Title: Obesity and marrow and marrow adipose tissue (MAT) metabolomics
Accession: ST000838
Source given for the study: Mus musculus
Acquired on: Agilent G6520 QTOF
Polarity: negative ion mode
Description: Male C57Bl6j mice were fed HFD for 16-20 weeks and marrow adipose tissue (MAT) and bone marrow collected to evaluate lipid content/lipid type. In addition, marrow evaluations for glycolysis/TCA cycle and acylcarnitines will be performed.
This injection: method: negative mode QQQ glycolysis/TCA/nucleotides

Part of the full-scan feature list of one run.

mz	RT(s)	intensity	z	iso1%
247.036	708	3.0e3	-	-
453.358	708	2.4e3	1	41
457.350	708	2.2e3	-	-
485.378	708	2.1e3	-	-
417.307	709	1.9e3	-	-
511.401	710	4.3e3	1	39
419.318	710	2.6e3	1	38
518.394	711	2.0e3	-	-
347.983	712	1.6e3	-	-
481.355	713	2.6e3	-	-
429.904	713	2.1e3	-	-
307.989	713	1.9e3	-	-
447.871	713	1.6e3	-	-
517.391	714	5.6e3	-	-
515.369	714	2.4e3	1	37
543.881	714	2.0e3	-	-
535.872	714	1.7e3	-	-
395.987	714	1.6e3	-	-
260.023	715	4.1e3	-	-
208.021	715	3.4e3	-	-
461.333	715	3.4e3	1	32
102.056	716	6.3e3	-	-
371.945	716	3.9e3	-	-
337.064	716	3.8e3	-	-
417.002	716	3.6e3	1	19
227.101	716	3.5e3	-	-
290.025	716	3.0e3	-	-
379.957	716	2.8e3	-	-
474.955	716	2.7e3	-	-
601.841	716	1.9e3	-	-
323.939	716	1.8e3	-	-
273.993	717	5.5e3	-	-
359.045	717	5.4e3	1	18
331.951	717	4.4e3	-	-
265.980	717	3.4e3	-	-
206.001	717	3.1e3	-	-
247.040	717	3.0e3	-	-
437.917	717	2.7e3	-	-
477.913	717	2.2e3	-	-
333.949	717	1.8e3	-	-
313.985	718	3.3e3	-	-
423.348	718	3.3e3	-	-
228.048	718	2.6e3	-	-
355.996	718	2.1e3	-	-
419.951	718	2.1e3	-	-
285.944	718	2.0e3	-	-
341.906	718	1.8e3	-	-
456.993	718	1.6e3	-	-
332.033	718	1.6e3	-	-
315.081	719	4.0e3	-	-
283.946	719	3.7e3	-	-
389.911	719	3.0e3	-	-
495.877	719	2.1e3	-	-
167.079	720	2.4e3	-	-
391.909	720	1.9e3	-	-
411.344	720	1.7e3	-	-
267.094	722	2.3e3	-	-
205.053	723	4.1e3	-	-
414.987	725	1.9e3	-	-
291.058	725	1.9e3	-	-
349.018	725	1.8e3	-	-
200.889	727	3.5e3	-	-
185.091	727	2.2e3	-	-
422.774	728	1.6e3	-	-
362.817	729	2.5e3	-	-
450.822	730	2.4e3	-	-
269.065	731	3.3e3	-	-
574.757	731	1.7e3	-	-
298.842	731	1.6e3	-	-
198.893	732	5.0e3	-	-
256.853	732	4.3e3	-	-
258.849	735	3.7e3	-	-
220.938	736	1.7e3	-	-
368.972	737	1.9e3	-	-
484.757	737	1.8e3	-	-
296.859	738	1.6e3	-	-
402.819	739	2.0e3	-	-
326.909	739	1.7e3	-	-
346.860	740	1.8e3	-	-
420.780	740	1.7e3	-	-
408.834	744	2.1e3	-	-
532.762	744	1.9e3	-	-
466.794	745	2.1e3	-	-
474.804	745	1.9e3	-	-
426.799	746	2.3e3	-	-
391.286	747	4.4e3	1	32
402.829	747	1.6e3	-	-
489.358	748	3.3e3	-	-
360.828	748	2.0e3	-	-
214.865	749	1.6e3	-	-
484.763	750	2.1e3	-	-
310.929	750	1.8e3	-	-
486.756	750	1.6e3	-	-
350.870	751	1.8e3	-	-
393.302	751	1.6e3	-	-
428.794	751	1.6e3	-	-
288.619	752	1.7e3	-	-
436.759	752	1.6e3	-	-
286.909	753	4.7e3	-	-
302.869	753	3.5e3	-	-
322.830	753	2.1e3	-	-
294.900	754	2.2e3	-	-
304.938	754	1.6e3	-	-
272.827	755	2.1e3	-	-
466.803	755	1.8e3	-	-
510.255	756	2.7e3	1	37
442.776	756	1.9e3	-	-
368.909	756	1.8e3	-	-
302.945	757	2.0e3	-	-
441.359	757	1.9e3	1	29
280.897	757	1.9e3	-	-
376.799	757	1.9e3	-	-
397.061	758	2.9e3	1	27
262.945	759	3.4e3	-	-
253.218	761	2.0e3	-	-
302.940	761	1.6e3	-	-
328.163	762	2.8e3	2	40
320.836	763	3.7e3	-	-
238.903	763	2.9e3	-	-
362.831	763	1.9e3	-	-
302.876	764	3.6e3	-	-
310.878	764	3.5e3	-	-
264.870	764	2.9e3	-	-
214.868	764	2.7e3	-	-
368.837	764	2.7e3	-	-
378.797	764	2.4e3	-	-
482.773	764	2.1e3	-	-
326.905	764	2.1e3	-	-
247.040	764	2.0e3	-	-
294.892	764	1.8e3	-	-
490.775	764	1.7e3	-	-
548.742	764	1.7e3	-	-
216.864	764	1.6e3	-	-
240.891	764	1.6e3	-	-
244.906	765	3.4e3	-	-
254.865	765	2.3e3	-	-
320.833	766	3.6e3	-	-
360.840	766	2.3e3	-	-
500.737	766	1.9e3	-	-
302.943	766	1.9e3	-	-
444.773	766	1.6e3	-	-
384.812	767	3.1e3	-	-
384.874	767	2.0e3	-	-
196.901	768	2.4e3	-	-
262.873	770	5.6e3	-	-
216.863	770	2.2e3	-	-
424.815	770	2.1e3	-	-
467.373	770	2.0e3	-	-
256.631	770	1.9e3	-	-
482.781	770	1.6e3	-	-
506.750	770	1.6e3	-	-
512.270	771	3.8e3	1	37
481.238	771	1.9e3	-	-
274.824	771	1.8e3	-	-
253.049	771	1.7e3	-	-
498.743	771	1.6e3	-	-
389.271	771	1.6e3	-	-
366.844	772	1.9e3	-	-
296.864	772	1.8e3	-	-
408.847	772	1.7e3	-	-
256.133	773	5.1e3	-	-
376.805	774	2.1e3	-	-
489.358	775	3.7e3	1	38
272.828	775	2.3e3	-	-
376.812	775	1.9e3	-	-
564.720	775	1.7e3	-	-
249.975	776	2.4e3	-	-
254.868	776	2.3e3	-	-
270.837	776	2.2e3	-	-
326.851	777	3.5e3	-	-
435.255	777	3.5e3	-	-
453.324	777	2.8e3	1	29
458.748	777	2.4e3	-	-
500.742	777	2.2e3	-	-
392.774	777	1.6e3	-	-
336.811	778	3.4e3	-	-
338.805	778	2.4e3	-	-
440.783	778	2.2e3	-	-
378.805	778	2.2e3	-	-
318.848	779	3.3e3	-	-
442.773	779	2.4e3	-	-
294.881	779	2.1e3	-	-
400.850	779	1.8e3	-	-
382.817	779	1.6e3	-	-
394.772	780	2.4e3	-	-
516.709	780	1.9e3	-	-
457.238	781	5.8e3	1	25
262.953	781	3.1e3	-	-
278.907	781	2.4e3	-	-
282.253	781	1.9e3	-	-
256.862	781	1.8e3	-	-
409.238	784	5.7e3	1	25
238.907	784	2.9e3	-	-
384.884	784	1.8e3	-	-
296.870	784	1.6e3	-	-
310.873	785	2.2e3	-	-
203.062	790	2.0e3	-	-
278.911	792	2.1e3	-	-
280.844	794	2.8e3	-	-
442.775	794	1.9e3	-	-
130.087	795	2.5e3	-	-
481.355	797	1.9e3	-	-
392.783	797	1.9e3	-	-
319.264	797	1.6e3	-	-
400.854	798	1.8e3	-	-
440.790	799	2.2e3	-	-
522.725	801	1.8e3	-	-
312.838	801	1.7e3	-	-
302.888	802	4.3e3	-	-
392.788	802	2.3e3	-	-
532.685	802	1.8e3	-	-
458.752	803	2.3e3	-	-
294.877	803	2.3e3	-	-
238.907	804	2.2e3	-	-
378.818	804	1.6e3	-	-
274.105	805	3.6e3	1	23
363.254	805	1.9e3	1	40
455.249	806	2.3e3	1	32
416.818	806	1.9e3	-	-
360.845	807	2.3e3	-	-
456.759	807	2.1e3	-	-
310.858	807	2.0e3	-	-
476.719	807	1.6e3	-	-
220.940	808	4.0e3	-	-
309.104	808	2.6e3	-	-
342.877	808	2.3e3	-	-
498.756	808	2.2e3	-	-
262.620	809	2.7e3	-	-
254.878	809	2.3e3	-	-
196.905	809	2.1e3	-	-
292.826	809	1.8e3	-	-
507.224	810	2.6e3	-	-
154.918	810	1.8e3	-	-
516.722	810	1.6e3	-	-
528.265	811	3.1e3	1	38
318.916	811	1.9e3	-	-
538.714	812	2.0e3	-	-
312.847	812	1.9e3	-	-
596.666	812	1.7e3	-	-
374.824	818	2.0e3	-	-
339.253	818	1.6e3	-	-
294.879	819	2.7e3	-	-
514.735	819	1.9e3	-	-
596.675	819	1.6e3	-	-
313.237	820	2.2e3	1	35
440.798	821	2.2e3	-	-
476.719	821	1.7e3	-	-
434.772	821	1.6e3	-	-
530.696	822	1.9e3	-	-
294.876	823	2.4e3	-	-
400.864	823	1.7e3	-	-
464.766	824	1.6e3	-	-
376.824	825	3.0e3	-	-
498.751	825	1.8e3	-	-
402.783	825	1.7e3	-	-
432.791	826	2.0e3	-	-
358.851	827	3.2e3	-	-
278.924	827	2.6e3	-	-
199.969	827	2.2e3	-	-
434.758	829	1.9e3	-	-
456.762	830	2.4e3	-	-
334.892	830	2.1e3	-	-
400.866	830	1.8e3	-	-
416.828	833	2.1e3	-	-
310.852	834	2.4e3	-	-
418.758	835	2.3e3	-	-
188.936	835	1.9e3	-	-
213.085	835	1.6e3	-	-
270.844	836	1.6e3	-	-
255.050	837	2.2e3	-	-
432.735	838	3.2e3	-	-
410.752	838	2.7e3	-	-
434.223	838	2.2e3	-	-
270.849	838	1.8e3	-	-
578.701	839	1.6e3	-	-
236.913	840	4.8e3	-	-
456.764	840	2.6e3	-	-
522.717	840	1.6e3	-	-
410.755	841	2.4e3	-	-
440.801	841	2.2e3	-	-
872.490	841	1.8e3	-	-
214.869	842	2.2e3	-	-
276.854	843	6.6e3	-	-
538.703	843	2.8e3	-	-
480.743	843	2.6e3	-	-
488.699	843	2.6e3	-	-
492.701	843	2.5e3	-	-
548.662	843	2.4e3	-	-
464.762	843	2.2e3	-	-
536.703	843	1.9e3	-	-
448.746	843	1.9e3	-	-
614.638	843	1.7e3	-	-
272.837	843	1.7e3	-	-
734.580	843	1.6e3	-	-
750.553	843	1.6e3	-	-
138.941	844	5.3e3	-	-
342.827	844	5.2e3	-	-
260.880	844	4.6e3	-	-
474.725	844	3.3e3	-	-
472.730	844	3.2e3	-	-
400.786	844	3.2e3	-	-
554.681	844	3.0e3	-	-
326.844	844	2.9e3	-	-
471.245	844	2.6e3	-	-
530.700	844	2.2e3	-	-
309.209	844	2.2e3	-	-
60.993	844	2.1e3	-	-
496.728	844	2.0e3	-	-
514.729	844	2.0e3	-	-
676.620	844	1.9e3	-	-
540.699	844	1.8e3	-	-
670.606	844	1.8e3	-	-
874.492	844	1.6e3	-	-
358.801	845	6.0e3	-	-
352.783	845	5.5e3	-	-
132.945	845	4.3e3	-	-
490.699	845	3.9e3	-	-
336.816	845	3.6e3	-	-
414.765	845	3.3e3	-	-
354.779	845	2.8e3	-	-
596.667	845	2.2e3	-	-
594.674	845	2.1e3	-	-
112.896	845	1.8e3	-	-
522.724	845	1.7e3	-	-
416.762	846	4.6e3	-	-
612.642	846	2.6e3	-	-
556.682	846	2.1e3	-	-
394.788	846	2.1e3	-	-
610.640	846	2.0e3	-	-
546.663	846	1.9e3	-	-
360.842	846	1.6e3	-	-
344.817	846	1.6e3	-	-
222.886	847	3.8e3	-	-
370.753	847	3.2e3	-	-
398.792	847	2.9e3	-	-
360.797	847	2.4e3	-	-
570.662	847	2.0e3	-	-
134.942	847	1.9e3	-	-
564.629	847	1.9e3	-	-
382.818	847	1.9e3	-	-
384.729	847	1.7e3	-	-
392.795	848	3.1e3	-	-
532.693	848	2.2e3	-	-
192.957	848	1.7e3	-	-
215.067	848	1.7e3	-	-
888.470	848	1.6e3	-	-
158.987	848	1.6e3	-	-
304.777	849	2.1e3	-	-
572.673	849	1.6e3	-	-
376.819	850	3.0e3	-	-
434.732	850	2.8e3	-	-
450.749	850	2.1e3	-	-
552.676	850	1.9e3	-	-
196.917	850	1.8e3	-	-
660.631	850	1.7e3	-	-
254.884	851	2.5e3	-	-
514.734	851	2.1e3	-	-
236.910	852	4.9e3	-	-
334.828	852	4.6e3	-	-
416.833	852	2.1e3	-	-
432.743	853	4.7e3	-	-
442.690	853	2.0e3	-	-
114.980	854	3.5e3	-	-
548.663	854	2.3e3	-	-
498.737	854	1.8e3	-	-
252.893	855	3.0e3	-	-
312.842	855	2.3e3	-	-
476.721	855	2.0e3	-	-
390.805	855	1.6e3	-	-
292.827	856	5.2e3	-	-
374.825	856	3.0e3	-	-
448.751	856	1.8e3	-	-
630.622	856	1.7e3	-	-
352.854	856	1.6e3	-	-
175.043	857	6.3e3	-	-
426.717	857	2.9e3	-	-
270.847	857	2.1e3	-	-
159.113	857	2.0e3	-	-
614.646	857	1.6e3	-	-
474.790	857	1.6e3	-	-
288.803	858	2.5e3	-	-
530.703	858	1.9e3	-	-
230.842	859	3.1e3	-	-
450.752	859	2.1e3	-	-
334.891	859	2.0e3	-	-
428.714	860	2.1e3	-	-
232.838	860	1.7e3	-	-
368.757	861	4.4e3	-	-
350.787	861	4.1e3	-	-
310.846	861	2.7e3	-	-
610.646	861	1.9e3	-	-
458.756	861	1.7e3	-	-
448.740	861	1.7e3	-	-
310.794	862	4.9e3	-	-
296.819	862	4.7e3	-	-
312.792	862	3.5e3	-	-
456.771	862	2.4e3	-	-
434.748	862	2.4e3	-	-
564.636	862	1.8e3	-	-
430.735	862	1.7e3	-	-
